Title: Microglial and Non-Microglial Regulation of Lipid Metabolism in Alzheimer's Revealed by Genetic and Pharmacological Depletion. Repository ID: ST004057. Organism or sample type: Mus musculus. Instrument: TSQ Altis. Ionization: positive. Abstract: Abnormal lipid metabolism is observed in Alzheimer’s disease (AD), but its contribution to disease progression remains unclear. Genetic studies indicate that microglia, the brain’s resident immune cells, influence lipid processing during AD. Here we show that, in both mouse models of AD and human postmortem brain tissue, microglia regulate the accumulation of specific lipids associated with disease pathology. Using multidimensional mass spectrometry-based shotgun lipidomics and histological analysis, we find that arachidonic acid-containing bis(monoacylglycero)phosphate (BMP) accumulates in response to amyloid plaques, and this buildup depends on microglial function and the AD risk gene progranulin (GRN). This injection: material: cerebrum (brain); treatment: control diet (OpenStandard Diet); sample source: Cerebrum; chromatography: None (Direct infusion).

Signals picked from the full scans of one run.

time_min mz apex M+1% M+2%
5.05 957.7 1.1e5 - -
5.05 645.2 1.1e5 - -
5.05 831.9 1.1e5 - -
5.05 961.8 1.1e5 - -
5.05 667.0 1.0e5 - -
5.05 988.5 1.0e5 - -
5.05 945.8 1.0e5 - -
5.05 952.4 1.0e5 - -
5.05 659.7 9.8e4 - -
5.05 947.5 9.0e4 - -
5.05 622.6 8.6e4 - -
5.05 965.8 8.5e4 - -
5.05 610.4 7.2e4 - -
5.06 908.5 1.2e5 - -
5.06 919.2 1.2e5 - -
5.06 905.5 1.1e5 - -
5.06 981.1 1.1e5 - -
5.06 940.3 1.1e5 - -
5.06 974.6 1.1e5 - -
5.06 953.4 9.9e4 - -
5.06 951.3 9.7e4 - -
5.06 931.5 9.6e4 - -
5.06 998.1 9.1e4 - -
5.06 942.8 9.1e4 - -
5.06 984.3 8.5e4 - -
5.06 927.9 7.9e4 - -
5.06 861.0 7.6e4 - -
5.08 895.8 1.2e5 - -
5.08 649.3 1.2e5 - -
5.08 962.8 1.2e5 - -
5.08 714.6 1.2e5 - -
5.08 883.5 1.1e5 - -
5.08 904.4 1.1e5 - -
5.08 906.0 1.1e5 - -
5.08 912.0 1.1e5 - -
5.08 620.0 1.1e5 - -
5.08 887.4 1.1e5 - -
5.08 715.8 1.1e5 - -
5.08 949.2 1.1e5 - -
5.08 658.6 1.1e5 - -
5.08 918.1 1.0e5 - -
5.08 671.4 1.0e5 - -
5.08 655.3 1.0e5 - -
5.08 609.6 9.5e4 - -
5.08 610.7 8.8e4 - -
5.08 914.4 7.3e4 - -
5.09 894.2 1.1e5 - -
5.09 935.2 1.1e5 - -
5.09 643.0 1.1e5 - -
5.09 678.6 1.1e5 - -
5.09 877.6 1.1e5 - -
5.09 883.8 1.1e5 - -
5.09 639.5 1.0e5 - -
5.09 602.0 1.0e5 - -
5.09 606.5 9.7e4 - -
5.09 989.8 9.6e4 - -
5.09 971.9 7.4e4 - -
5.10 648.4 1.2e5 - -
5.10 928.3 1.1e5 - -
5.10 960.4 1.1e5 - -
5.10 635.0 1.1e5 - -
5.10 968.3 1.0e5 - -
5.10 690.5 1.0e5 - -
5.10 619.3 9.8e4 - -
5.10 970.4 9.6e4 - -
5.10 607.5 9.6e4 - -
5.10 947.1 9.6e4 - -
5.12 830.1 1.2e5 - -
5.12 713.2 1.1e5 - -
5.12 912.6 1.1e5 - -
5.12 889.5 1.1e5 - -
5.12 659.4 1.1e5 - -
5.12 942.4 1.0e5 - -
5.12 939.0 8.8e4 - -
5.12 989.0 8.7e4 - -
5.13 892.3 1.1e5 - -
5.13 946.6 1.0e5 - -
5.13 612.5 9.9e4 - -
5.13 926.9 9.7e4 - -
5.13 664.6 8.8e4 - -
5.13 967.2 8.5e4 - -
5.14 619.7 1.2e5 - -
5.14 605.0 1.1e5 - -
5.14 963.2 1.1e5 - -
5.14 634.0 1.1e5 - -
5.14 926.4 1.0e5 - -
5.14 639.9 1.0e5 - -
5.14 979.8 1.0e5 - -
5.14 995.4 9.9e4 - -
5.14 961.3 9.7e4 - -
5.16 973.6 1.2e5 - -
5.16 932.4 1.2e5 - -
5.16 877.0 1.0e5 - -
5.16 628.6 1.0e5 - -
5.16 948.3 1.0e5 - -
5.16 617.9 1.0e5 - -
5.16 987.8 1.0e5 - -
5.16 956.0 9.9e4 - -
5.16 964.8 9.8e4 - -
5.16 958.3 9.4e4 - -
5.16 624.3 9.3e4 - -
5.16 602.7 8.8e4 - -
5.17 652.8 1.2e5 - -
5.17 651.8 1.1e5 - -
5.17 956.4 1.1e5 - -
5.17 881.4 1.1e5 - -
5.17 644.0 1.0e5 - -
5.17 943.2 9.3e4 - -
5.17 602.4 9.2e4 - -
5.18 666.6 1.2e5 - -
5.18 867.8 1.2e5 - -
5.18 991.3 1.1e5 - -
5.18 607.0 1.1e5 - -
5.18 618.7 1.1e5 - -
5.18 609.3 1.0e5 - -
5.18 996.4 9.8e4 - -
5.18 927.5 9.3e4 - -
5.18 626.4 9.2e4 - -
5.18 656.3 9.2e4 - -
5.18 987.1 8.1e4 - -
5.20 858.3 1.2e5 - -
5.20 964.3 1.1e5 - -
5.20 664.9 1.1e5 - -
5.20 616.5 1.1e5 - -
5.20 919.7 1.0e5 - -
5.20 994.4 1.0e5 - -
5.20 627.3 1.0e5 - -
5.20 952.8 9.8e4 - -
5.20 938.1 9.4e4 - -
5.20 608.0 8.9e4 - -
5.20 999.5 8.7e4 - -
5.20 609.6 8.2e4 - -
5.21 854.1 1.1e5 - -
5.21 620.4 1.1e5 - -
5.21 918.5 1.0e5 - -
5.21 643.4 9.9e4 - -
5.21 886.4 9.9e4 - -
5.21 660.4 9.7e4 - -
5.21 985.1 9.3e4 - -
5.21 955.4 8.7e4 - -
5.21 671.8 5.3e4 - -
5.22 939.6 1.2e5 - -
5.22 859.8 1.2e5 - -
5.22 638.6 1.2e5 - -
5.22 972.4 1.1e5 - -
5.22 870.9 1.1e5 - -
5.22 993.1 1.0e5 - -
5.25 873.9 1.2e5 - -
5.25 969.9 1.1e5 - -
5.25 627.7 1.1e5 - -
5.25 909.3 1.0e5 - -
5.25 913.1 9.7e4 - -
5.25 976.1 8.3e4 - -
5.25 975.3 8.2e4 - -
5.25 948.8 7.6e4 - -
5.26 946.2 1.1e5 - -
5.26 715.5 1.1e5 - -
5.26 670.0 1.1e5 - -
5.26 714.0 1.1e5 - -
5.26 917.6 9.9e4 - -
5.26 839.9 9.7e4 - -
5.26 875.3 9.6e4 - -
5.26 636.2 8.7e4 - -
5.26 685.9 7.5e4 - -
5.28 950.6 1.1e5 - -
5.28 958.2 9.8e4 - -
5.28 640.2 8.9e4 - -
5.28 919.0 8.2e4 - -
5.29 930.8 1.0e5 - -
5.29 891.9 1.0e5 - -
5.29 983.1 9.9e4 - -
5.29 868.2 8.5e4 - -
5.29 940.9 8.4e4 - -
5.30 907.6 1.1e5 - -
5.30 706.8 9.9e4 - -
5.30 685.5 9.6e4 - -
5.30 932.8 9.3e4 - -
5.30 646.0 8.2e4 - -
5.30 940.0 8.2e4 - -
5.30 609.8 7.9e4 - -
5.32 830.1 1.2e5 - -
5.32 971.2 1.1e5 - -
5.32 610.4 1.0e5 - -
5.32 907.3 1.0e5 - -
5.32 936.2 9.2e4 - -
5.32 903.9 8.5e4 - -
5.32 974.4 8.2e4 - -
5.33 623.0 1.1e5 - -
5.33 941.4 1.1e5 82 -
5.33 635.8 1.1e5 - -
5.33 893.6 1.1e5 - -
5.33 944.3 1.0e5 - -
5.33 624.6 1.0e5 - -
5.33 865.1 9.8e4 - -
5.33 829.0 9.7e4 - -
5.33 883.1 9.0e4 - -
5.33 995.9 8.7e4 - -
5.33 903.2 8.6e4 - -
5.33 974.9 8.4e4 - -
5.33 940.4 7.8e4 - -
